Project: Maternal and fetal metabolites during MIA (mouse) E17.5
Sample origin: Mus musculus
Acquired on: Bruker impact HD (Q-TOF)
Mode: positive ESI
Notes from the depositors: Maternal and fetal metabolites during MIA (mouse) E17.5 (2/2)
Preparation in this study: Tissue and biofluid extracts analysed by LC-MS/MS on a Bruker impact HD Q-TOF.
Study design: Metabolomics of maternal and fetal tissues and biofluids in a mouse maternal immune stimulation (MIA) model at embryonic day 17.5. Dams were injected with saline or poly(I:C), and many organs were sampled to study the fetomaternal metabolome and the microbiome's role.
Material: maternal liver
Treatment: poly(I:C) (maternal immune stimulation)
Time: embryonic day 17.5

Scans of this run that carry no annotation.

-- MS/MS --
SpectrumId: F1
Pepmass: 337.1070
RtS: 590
Product m/z   Intensity
     83.024          11
    130.996          14
    151.009           8
    185.004          14
    189.006          20
    194.998           8
    225.014           9
    225.847          11
    239.066          13
    248.941           9
    250.843          10
    266.954          11
    274.964          13
    305.223          10
    314.913           9
    335.151          35
    335.182          17
    337.106         100

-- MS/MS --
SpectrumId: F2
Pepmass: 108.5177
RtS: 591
Product m/z   Intensity
     87.003          59
     96.008          54
     98.013         100
    107.009          18

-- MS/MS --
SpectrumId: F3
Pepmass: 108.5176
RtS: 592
Product m/z   Intensity
     85.999          42
     87.004         100
     93.956          16
     95.011          61
     96.009          90

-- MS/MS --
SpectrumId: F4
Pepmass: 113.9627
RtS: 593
Product m/z   Intensity
     74.933          10
     90.946          10
     99.006          29
    102.944           6
    103.011          11
    108.010          29
    109.011          16
    113.963         100

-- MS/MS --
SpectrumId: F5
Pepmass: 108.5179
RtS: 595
Product m/z   Intensity
     84.020         100
     87.003          27
     97.009          55
     98.002          68
     99.948          61
    106.013          70

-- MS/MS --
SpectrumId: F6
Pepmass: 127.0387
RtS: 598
Product m/z   Intensity
    101.024           9
    116.969          31
    118.964           8
    120.981          10
    127.038         100

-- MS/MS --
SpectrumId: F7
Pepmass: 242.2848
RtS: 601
Product m/z   Intensity
    111.104           6
    131.049           7
    159.079           7
    176.965          10
    184.890           6
    184.949          11
    189.055           5
    203.877           7
    218.885          10
    231.142           7
    242.282         100

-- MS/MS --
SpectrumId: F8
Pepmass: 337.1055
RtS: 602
Product m/z   Intensity
     99.081           8
    140.142           7
    151.050           8
    177.169           8
    182.890           9
    210.879          10
    222.884           8
    228.022           8
    230.932           7
    239.887          12
    263.909           9
    266.945          12
    291.245           8
    295.902          16
    301.082           8
    311.174           9
    329.196           7
    337.106         100

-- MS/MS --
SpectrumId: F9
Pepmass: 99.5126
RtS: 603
Product m/z   Intensity
     86.999         100
     98.009          51

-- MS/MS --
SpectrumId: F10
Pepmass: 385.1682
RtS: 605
Product m/z   Intensity
    130.998          37
    140.985          51
    153.995          50
    155.992          43
    157.016          35
    166.999          52
    171.011          58
    181.017          38
    185.021          47
    189.007          50
    191.001          71
    209.012          48
    211.029          56
    275.063          62
    276.060          37
    277.073          32
    383.166          52
    385.165         100

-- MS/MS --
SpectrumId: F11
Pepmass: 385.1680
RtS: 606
Product m/z   Intensity
    144.004          22
    167.000          58
    170.998          28
    174.987          22
    176.988          51
    179.013          28
    189.008          84
    191.009          22
    205.027          51
    211.026          48
    215.023          23
    221.052          25
    223.026          23
    229.038          22
    237.046          39
    275.054          29
    383.165          87
    385.166         100

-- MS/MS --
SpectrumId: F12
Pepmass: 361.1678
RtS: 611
Product m/z   Intensity
    140.985          13
    154.992          15
    158.022          18
    166.993          11
    169.014          21
    174.993          14
    183.003          13
    184.989          16
    189.004          24
    199.032          14
    201.001          23
    203.026          13
    211.030          19
    229.036          38
    231.027          13
    241.037          24
    359.170          34
    361.166         100

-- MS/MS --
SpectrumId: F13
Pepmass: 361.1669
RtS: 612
Product m/z   Intensity
    140.987          23
    143.003          15
    154.996          19
    163.987          11
    166.999          16
    169.018          15
    171.003          13
    176.999          12
    184.988          12
    189.003          17
    205.017          11
    211.010          11
    223.027          22
    237.050          13
    243.046          14
    265.068          16
    359.164          34
    361.172         100

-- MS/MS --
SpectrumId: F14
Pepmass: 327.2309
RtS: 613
Product m/z   Intensity
     91.055           9
     92.032          11
    195.021           9
    201.030          12
    210.864           9
    233.900           9
    238.982          11
    244.891          13
    246.778          10
    256.895           8
    261.899          13
    284.293          13
    286.125           9
    291.876           9
    305.251           9
    325.212          12
    325.273          17
    327.233         100

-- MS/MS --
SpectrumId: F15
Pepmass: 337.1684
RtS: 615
Product m/z   Intensity
    140.994           8
    154.999           7
    159.011           6
    169.015           7
    174.988          14
    179.015           7
    183.032          17
    185.015           6
    189.008          23
    191.003           8
    193.004           7
    199.004           8
    203.018           6
    211.022           6
    217.033          12
    333.138           9
    335.163          16
    337.169         100

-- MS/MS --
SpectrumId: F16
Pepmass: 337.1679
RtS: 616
Product m/z   Intensity
    140.983           6
    143.002           4
    157.016           5
    169.013           5
    171.031           7
    174.991           8
    176.988           6
    185.006           4
    189.006          23
    190.995           4
    193.055           4
    203.026           5
    213.021           4
    225.043           9
    227.041           5
    239.058           7
    335.162          11
    337.169         100

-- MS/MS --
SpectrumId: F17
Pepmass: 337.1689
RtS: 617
Product m/z   Intensity
    131.000           8
    142.999           5
    160.017           5
    165.022           5
    169.016           6
    174.992          11
    183.031           6
    185.012           7
    189.007          27
    199.001          12
    201.005           5
    203.019          15
    205.018           6
    225.047           6
    227.044           5
    239.057           7
    335.160           9
    337.169         100

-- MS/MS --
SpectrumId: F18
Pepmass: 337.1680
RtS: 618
Product m/z   Intensity
    134.877          13
    140.983          13
    152.998          13
    155.013          12
    156.997          12
    157.014          18
    167.004          26
    169.014          12
    174.991          30
    176.992          13
    183.031          16
    185.013          14
    189.006          38
    195.031          11
    203.015          22
    213.044          12
    335.224          14
    337.170         100

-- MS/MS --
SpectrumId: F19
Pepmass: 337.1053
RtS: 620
Product m/z   Intensity
    104.962           8
    171.011           7
    171.031           9
    234.014           8
    236.163           9
    242.831           7
    256.921          10
    261.875           8
    268.107          14
    276.880           6
    277.204           9
    289.958           9
    294.909           9
    296.892           8
    309.980           6
    312.916           6
    335.110          13
    337.107         100

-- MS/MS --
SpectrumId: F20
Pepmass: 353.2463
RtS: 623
Product m/z   Intensity
     75.025          16
     83.086          21
     93.037          17
    102.047          14
    141.055          16
    147.080          21
    149.096          14
    195.870          21
    277.918          17
    307.063          16
    313.292          26
    315.044          19
    331.306         100
    331.831          29
    332.314          35
    332.888          16
    349.319          27
    353.249          78

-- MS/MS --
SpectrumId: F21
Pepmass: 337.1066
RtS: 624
Product m/z   Intensity
     85.099           8
    123.118           8
    131.009           8
    132.001           9
    155.004           6
    167.011           8
    169.019           7
    201.029           8
    246.014           9
    251.919           5
    258.871           7
    260.960           5
    282.871           6
    294.935           6
    307.343           8
    312.083           6
    335.221          17
    337.104         100

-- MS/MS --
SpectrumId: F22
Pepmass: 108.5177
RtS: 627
Product m/z   Intensity
     86.990         100
     90.967          50
     97.946          38
     98.014         100
    106.017          58

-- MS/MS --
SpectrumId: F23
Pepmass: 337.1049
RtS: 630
Product m/z   Intensity
    115.037          17
    137.092          12
    203.008           9
    212.881           7
    214.877          10
    220.887           7
    227.070           8
    236.980          12
    246.889           9
    246.946          11
    254.913           7
    266.922           8
    295.252           9
    296.907           7
    308.804           9
    334.994           7
    335.247          16
    337.102         100

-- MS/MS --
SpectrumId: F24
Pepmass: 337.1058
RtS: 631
Product m/z   Intensity
    135.004          11
    165.089          14
    174.873           8
    182.909           6
    206.886           9
    247.921          10
    249.991           7
    256.915           6
    259.063          12
    264.832           9
    264.903          10
    291.901           7
    308.912          11
    314.784           8
    318.873           6
    335.227          12
    335.257          14
    337.103         100

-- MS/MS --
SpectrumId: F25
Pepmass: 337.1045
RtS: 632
Product m/z   Intensity
    110.063           7
    112.054          11
    210.923           7
    222.892           5
    232.232           3
    244.987           7
    246.009           7
    254.893           9
    264.891           5
    335.202           7
    335.255           5
    335.293           4
    335.411           5
    337.105         100

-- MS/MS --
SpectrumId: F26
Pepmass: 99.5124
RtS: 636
Product m/z   Intensity
     88.005         100
     96.014          56

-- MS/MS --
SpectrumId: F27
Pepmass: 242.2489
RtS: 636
Product m/z   Intensity
     85.101           4
    129.000           4
    133.975           4
    139.076           5
    156.961           8
    166.149           4
    168.979           4
    173.061           5
    181.001           4
    187.075           5
    201.052           3
    203.859           4
    206.934           4
    209.152           4
    210.867           4
    219.922           4
    220.892           3
    242.249         100

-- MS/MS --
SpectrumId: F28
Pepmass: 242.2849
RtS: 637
Product m/z   Intensity
     84.081           8
     85.097           4
     99.119           6
    107.083           5
    111.109           5
    115.041           5
    129.997           5
    162.906           3
    181.164           4
    209.179           4
    215.074           5
    229.146           8
    242.287         100

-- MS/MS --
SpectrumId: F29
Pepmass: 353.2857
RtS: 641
Product m/z   Intensity
     75.026           7
     77.004           9
    103.075          11
    111.060           8
    115.043          11
    131.046           7
    204.107           7
    207.109           9
    221.121          10
    308.136           6
    310.120           6
    310.314           8
    313.168           7
    313.207           8
    331.259           8
    331.302          20
    349.189           6
    353.288         100

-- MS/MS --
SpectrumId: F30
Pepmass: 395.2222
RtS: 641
Product m/z   Intensity
    131.000          14
    145.015          28
    176.987          26
    177.004          20
    184.987          16
    189.006          29
    191.023          30
    193.001          15
    209.081          16
    228.059          13
    310.159          16
    331.171          28
    349.192          23
    351.181          19
    367.201         100
    369.203          22
    372.208          77
    390.212          20

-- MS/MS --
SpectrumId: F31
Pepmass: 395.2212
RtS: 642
Product m/z   Intensity
    131.004          22
    145.013          22
    174.990          34
    176.984          19
    177.004          34
    177.992          16
    189.005          22
    281.091          19
    313.173          24
    331.173          31
    349.189          58
    353.284          36
    367.197          72
    369.195          26
    372.161          21
    372.204         100
    374.199          17
    395.216          25

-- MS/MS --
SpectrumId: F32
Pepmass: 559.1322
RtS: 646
Product m/z   Intensity
    205.173           2
    223.067           3
    224.069           2
    225.063           6
    226.045           4
    243.155           2
    296.891           2
    299.073           2
    355.081           4
    356.065           2
    357.067           6
    371.101           3
    372.073           2
    373.102          11
    374.103           5
    375.114           2
    516.711           2
    559.133         100

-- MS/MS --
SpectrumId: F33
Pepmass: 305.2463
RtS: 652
Product m/z   Intensity
     82.941           6
    113.061          12
    115.036           8
    130.051          11
    138.050          10
    169.844           9
    184.952          14
    202.881           8
    237.188           8
    248.081           7
    264.111           5
    267.220          10
    276.865          10
    281.840           9
    301.007           8
    305.249         100

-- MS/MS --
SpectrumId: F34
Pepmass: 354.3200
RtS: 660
Product m/z   Intensity
     75.025          18
     93.036          17
    101.059          11
    111.065          10
    117.072          16
    127.096          11
    131.091          16
    135.084          11
    150.105          12
    174.994          12
    184.072          11
    249.245          11
    262.911          14
    313.296          14
    320.211          11
    327.093          10
    331.304         100
    354.319          72

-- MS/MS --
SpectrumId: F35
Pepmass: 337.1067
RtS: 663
Product m/z   Intensity
     80.940           6
     97.106           9
    117.964          10
    186.184           7
    199.884           6
    200.863           7
    212.206           9
    233.081          14
    265.881           7
    289.183          10
    294.062           9
    294.934          14
    296.866           8
    300.174           8
    307.003           8
    335.187           6
    335.221           8
    337.108         100

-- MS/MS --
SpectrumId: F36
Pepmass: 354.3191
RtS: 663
Product m/z   Intensity
     77.008          14
     95.019          11
     99.065          10
    101.041           9
    117.073          19
    184.077           9
    185.041          10
    222.801           9
    310.323           9
    313.280          13
    314.298          17
    325.253          10
    331.303         100
    332.308          14
    349.303          10
    350.331          13
    352.120           9
    354.321          77

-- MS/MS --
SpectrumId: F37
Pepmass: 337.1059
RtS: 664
Product m/z   Intensity
     83.083          11
     97.099          10
    127.035           8
    149.009          11
    152.104          16
    178.005           7
    199.027           7
    234.146           9
    258.863           8
    272.878           7
    296.854           6
    297.307           8
    297.900          12
    302.803           7
    312.917           7
    322.876          10
    335.124          13
    337.105         100

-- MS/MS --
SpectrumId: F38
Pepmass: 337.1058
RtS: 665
Product m/z   Intensity
    137.139          12
    138.904           5
    142.943           5
    146.997           8
    155.121          10
    156.143           6
    160.035           4
    165.090           5
    170.880           3
    228.043           4
    236.103           7
    248.875           5
    255.881           6
    311.905           5
    317.869           7
    330.721           3
    335.220          10
    337.110         100

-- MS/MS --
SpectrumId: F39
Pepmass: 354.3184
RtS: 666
Product m/z   Intensity
     89.040           7
     95.016          16
     97.048           9
    107.968           6
    125.133           5
    131.089           5
    147.086           9
    195.124           4
    202.946           5
    263.223           7
    296.736           5
    313.285           6
    331.305          62
    332.253           9
    332.306          14
    333.303           6
    349.312          12
    354.319         100

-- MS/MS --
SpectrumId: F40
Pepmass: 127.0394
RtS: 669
Product m/z   Intensity
    116.943           7
    116.967           7
    117.962          22
    120.958           5
    127.040         100

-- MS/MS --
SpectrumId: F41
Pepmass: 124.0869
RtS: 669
Product m/z   Intensity
     80.048          12
     98.983           9
    116.971           6
    120.979          10
    124.085         100

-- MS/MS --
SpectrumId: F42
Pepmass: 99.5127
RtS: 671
Product m/z   Intensity
     88.508          35
     97.008          53
     99.515         100

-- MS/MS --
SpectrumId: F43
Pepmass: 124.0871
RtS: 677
Product m/z   Intensity
     78.032           6
    124.087         100

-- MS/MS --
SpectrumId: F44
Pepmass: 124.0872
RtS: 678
Product m/z   Intensity
    121.035          13
    124.088         100

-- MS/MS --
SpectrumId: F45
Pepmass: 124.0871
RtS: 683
Product m/z   Intensity
    100.003           3
    113.963           6
    115.965          11
    124.085         100

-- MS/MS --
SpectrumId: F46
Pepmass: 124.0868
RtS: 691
Product m/z   Intensity
    115.962           8
    124.086         100

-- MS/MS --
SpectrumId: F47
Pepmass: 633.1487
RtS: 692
Product m/z   Intensity
     87.046           4
    223.064           5
    225.044           7
    226.043           2
    285.006           4
    286.013           3
    299.069           3
    300.063           3
    301.065           3
    355.070           3
    356.074           6
    357.062           4
    361.028           3
    371.104           5
    372.104           6
    373.097          13
    447.119           4
    633.150         100

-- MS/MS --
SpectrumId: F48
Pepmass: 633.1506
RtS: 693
Product m/z   Intensity
     87.044           6
    167.056           4
    223.063           8
    225.042           7
    227.039           6
    285.006           4
    287.009           5
    297.087           5
    299.067           6
    300.062           5
    301.059           5
    357.065           6
    371.099           4
    372.108           7
    373.100          11
    447.116           6
    631.407           4
    633.150         100

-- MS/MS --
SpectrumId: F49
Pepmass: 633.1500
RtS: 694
Product m/z   Intensity
     87.044          23
    101.097           6
    174.066           6
    223.062           9
    225.059          12
    229.147           5
    258.165           5
    268.982           8
    301.061           8
    302.053           5
    337.100           6
    357.067           7
    371.106           5
    372.099           6
    373.098          17
    447.114          10
    467.783           6
    633.152         100

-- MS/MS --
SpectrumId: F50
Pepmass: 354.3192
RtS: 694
Product m/z   Intensity
     75.024          15
     93.035          11
     95.012          10
    113.080           8
    115.042          11
    117.076          13
    123.060           7
    133.090           7
    137.972           7
    147.079          12
    149.096           9
    313.292           7
    318.956           7
    331.305          46
    332.299          19
    338.352           7
    349.321           9
    354.319         100

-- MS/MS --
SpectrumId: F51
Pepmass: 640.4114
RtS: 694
Product m/z   Intensity
     82.029           3
     87.042          13
     88.047           6
    125.101           4
    173.071           4
    190.918           4
    229.141           4
    258.087           3
    258.163           6
    313.212           3
    387.234           3
    573.368           6
    617.384           4
    617.908           3
    637.147           4
    637.925          26
    638.436          15
    640.412         100

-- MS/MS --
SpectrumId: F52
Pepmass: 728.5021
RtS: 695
Product m/z   Intensity
    138.057           3
    175.142           2
    184.077          12
    197.144           3
    210.066           3
    219.921           2
    359.150           3
    388.145           2
    576.421           3
    586.339           3
    659.185           3
    670.439           3
    724.601           4
    725.540           3
    725.830           3
    726.028          10
    726.520          16
    728.499         100

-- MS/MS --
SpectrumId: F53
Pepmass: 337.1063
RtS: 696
Product m/z   Intensity
    184.894          10
    204.874           8
    205.888           8
    206.071           7
    225.036           7
    255.906           8
    256.265          10
    270.927           9
    296.902          10
    298.310          69
    299.257           9
    299.311          11
    308.906           9
    324.254           8
    324.755          10
    334.948          11
    335.227          16
    337.105         100

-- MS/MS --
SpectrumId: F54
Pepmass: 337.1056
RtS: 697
Product m/z   Intensity
     88.073           7
    123.082           4
    149.082           6
    176.002           6
    201.017          10
    248.187           8
    270.977           5
    294.156           6
    298.317           4
    304.737           6
    312.907           7
    313.191          10
    322.187          12
    324.245           7
    335.216           4
    337.106         100

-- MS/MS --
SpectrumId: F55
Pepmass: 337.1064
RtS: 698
Product m/z   Intensity
     81.072           8
    107.964          10
    145.105          12
    162.132           9
    163.909           9
    184.889           7
    185.011           5
    233.904           7
    253.129           5
    298.308           9
    306.921           9
    308.906          11
    309.091           9
    324.246          12
    337.106         100

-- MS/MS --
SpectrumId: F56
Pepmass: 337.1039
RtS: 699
Product m/z   Intensity
    136.109          10
    153.166          10
    162.910           7
    180.920           8
    209.123           9
    222.865           7
    252.927          14
    255.066           7
    271.922           7
    293.902           8
    296.902          12
    303.307           8
    308.040           8
    319.270           9
    321.304           9
    325.236          10
    335.295           9
    337.105         100

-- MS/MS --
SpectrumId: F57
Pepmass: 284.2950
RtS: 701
Product m/z   Intensity
     85.096           6
    116.978          11
    133.974           6
    165.126           7
    200.097           6
    202.009           9
    228.895           6
    233.907          17
    235.898           6
    243.879           9
    256.862           6
    256.888          15
    257.874           8
    258.891           9
    261.896          30
    279.909          16
    282.276          14
    284.298         100

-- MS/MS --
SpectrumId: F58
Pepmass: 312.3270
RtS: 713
Product m/z   Intensity
    123.118          11
    127.960          12
    150.130          11
    163.143          12
    172.090          10
    197.069          12
    206.196          10
    220.888          10
    221.226          13
    265.112          19
    269.263          13
    269.291          14
    270.770          10
    272.875           9
    308.916          13
    310.100          13
    310.310          11
    312.328         100

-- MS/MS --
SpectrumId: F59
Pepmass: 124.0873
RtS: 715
Product m/z   Intensity
    123.053           7
    123.090          11
    123.957           8
    124.039           4
    124.061          12
    124.088         100

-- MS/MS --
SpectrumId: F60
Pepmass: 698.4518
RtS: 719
Product m/z   Intensity
     87.044          13
     88.049           3
    197.117           2
    200.119           2
    229.132           2
    230.136           2
    233.183           2
    247.829           2
    255.155           2
    274.038           2
    429.286           3
    432.304           2
    473.263           3
    657.391           2
    675.953           4
    695.975          29
    696.476          10
    698.449         100
